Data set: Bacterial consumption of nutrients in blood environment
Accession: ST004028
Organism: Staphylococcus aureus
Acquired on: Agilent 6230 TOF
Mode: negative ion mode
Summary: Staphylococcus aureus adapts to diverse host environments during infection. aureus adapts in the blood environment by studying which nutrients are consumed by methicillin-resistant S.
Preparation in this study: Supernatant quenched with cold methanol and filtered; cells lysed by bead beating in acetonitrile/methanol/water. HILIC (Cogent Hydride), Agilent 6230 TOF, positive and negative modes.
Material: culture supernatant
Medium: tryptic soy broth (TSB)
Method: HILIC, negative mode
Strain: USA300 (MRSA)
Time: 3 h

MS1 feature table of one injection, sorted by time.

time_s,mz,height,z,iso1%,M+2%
307,536.276,2.2e4,-,-,-
307,404.136,2.1e4,-,-,-
307,677.359,2.1e4,-,-,-
307,647.365,2.0e4,-,-,-
307,676.372,1.7e4,-,-,-
307,659.354,1.5e4,-,-,-
307,683.371,1.5e4,-,-,-
307,762.415,1.0e4,-,-,-
307,774.424,9.9e3,-,-,-
307,776.414,9.7e3,-,-,-
307,684.400,9.5e3,-,-,-
307,607.322,8.6e3,-,-,-
308,714.434,2.9e4,-,-,-
308,373.203,2.8e4,-,-,-
308,649.355,1.9e4,-,-,-
308,700.411,1.5e4,-,-,-
308,746.410,1.4e4,-,-,-
308,702.401,1.2e4,-,-,-
308,790.428,1.2e4,-,-,-
309,601.351,4.1e4,-,-,-
309,357.210,1.5e4,-,-,-
310,375.219,4.9e4,-,-,-
310,767.464,1.9e4,-,-,-
311,304.149,5.3e4,-,-,-
311,397.244,5.1e4,-,-,-
311,551.317,3.7e4,-,-,-
311,235.074,2.4e4,-,-,-
311,482.295,2.3e4,-,-,-
312,284.160,5.2e4,-,-,-
312,295.139,4.4e4,-,-,-
312,260.124,3.7e4,-,-,-
312,214.032,3.7e4,-,-,-
312,271.090,3.3e4,-,-,-
312,274.140,2.8e4,-,-,-
312,704.359,2.4e4,-,-,-
312,159.076,2.2e4,-,-,-
312,326.133,2.0e4,-,-,-
312,409.241,1.7e4,-,-,-
312,281.110,1.5e4,-,-,-
312,339.078,1.1e4,-,-,-
